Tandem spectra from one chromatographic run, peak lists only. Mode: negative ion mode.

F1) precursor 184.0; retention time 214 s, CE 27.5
57.2 9
68.7 18
71.1 4
89.0 66
91.8 3
93.1 2
96.9 14
101.0 29
110.8 3
114.0 5
116.1 7
120.9 3
122.3 3
124.9 8
126.1 4
132.9 6
137.3 6
138.4 14
139.0 100
140.0 16
141.0 7
147.1 6
151.1 6
152.4 7
155.1 4
164.9 98
166.1 21

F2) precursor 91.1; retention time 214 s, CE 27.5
59.0 5
71.0 6
88.9 3
90.9 100

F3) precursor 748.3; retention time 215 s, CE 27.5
506.9 3
516.8 7
667.1 7
668.3 3
689.1 17
690.1 4
692.7 9
699.2 5
703.5 76
708.1 3
709.0 3
709.8 15
710.6 7
711.3 4
713.8 5
714.5 100
715.5 2
721.3 2
728.0 8
732.3 50
733.0 28
736.9 30
737.8 4

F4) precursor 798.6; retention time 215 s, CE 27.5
517.0 3
708.3 3
749.8 6
753.7 6
754.4 66
760.8 11
765.3 100
766.8 4
769.9 3
775.5 15
776.3 3
778.8 3
783.2 26
783.9 8
787.7 15

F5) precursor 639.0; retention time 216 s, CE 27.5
472.2 3
507.0 6
516.8 25
517.5 7
599.6 10
600.4 3
603.4 100
605.8 2
608.7 6
612.1 42
612.8 4
617.9 11
623.1 3
626.5 83
628.4 2
629.4 7
630.1 20

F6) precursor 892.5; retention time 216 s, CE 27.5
694.6 2
772.2 6
773.2 4
775.5 3
781.1 100
782.1 26
844.5 2
873.5 3
874.5 3
875.4 3
877.3 6

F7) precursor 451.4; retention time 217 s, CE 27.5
225.1 100
226.1 12
333.3 3
351.3 3
367.3 14
368.4 3
433.4 58
434.3 16

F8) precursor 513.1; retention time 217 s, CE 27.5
424.2 2
451.4 100
453.9 2
468.4 3
469.5 5
495.8 5

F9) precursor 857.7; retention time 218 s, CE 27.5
746.6 100
747.5 11

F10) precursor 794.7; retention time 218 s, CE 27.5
702.4 2
717.2 5
742.5 7
743.5 6
754.9 2
761.2 3
776.7 20
777.4 4
783.2 2
785.5 100
786.2 58
786.9 2

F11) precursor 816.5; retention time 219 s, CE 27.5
456.4 35
491.8 30
492.5 25
585.2 7
604.6 7
619.2 9
642.2 13
663.3 10
719.6 10
733.2 15
737.9 21
753.1 20
753.9 13
757.8 13
758.7 9
759.6 14
761.3 11
770.6 7
772.7 9
773.6 17
774.3 9
779.8 29
780.9 7
785.9 14
791.8 11
792.5 13
796.2 99
796.9 20
797.8 11
798.9 12
800.8 100
801.6 35
802.9 41
805.4 76
807.4 48
808.1 24

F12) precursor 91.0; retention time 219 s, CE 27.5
58.9 6
70.9 4
89.0 3
90.9 100

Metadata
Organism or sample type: Rattus norvegicus
MS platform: Thermo Q Exactive Orbitrap
Material: brain tissue
Method: negative mode, reversed phase C18-PFP
Run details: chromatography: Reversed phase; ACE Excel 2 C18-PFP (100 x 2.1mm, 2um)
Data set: Cocaine administration and withdrawal
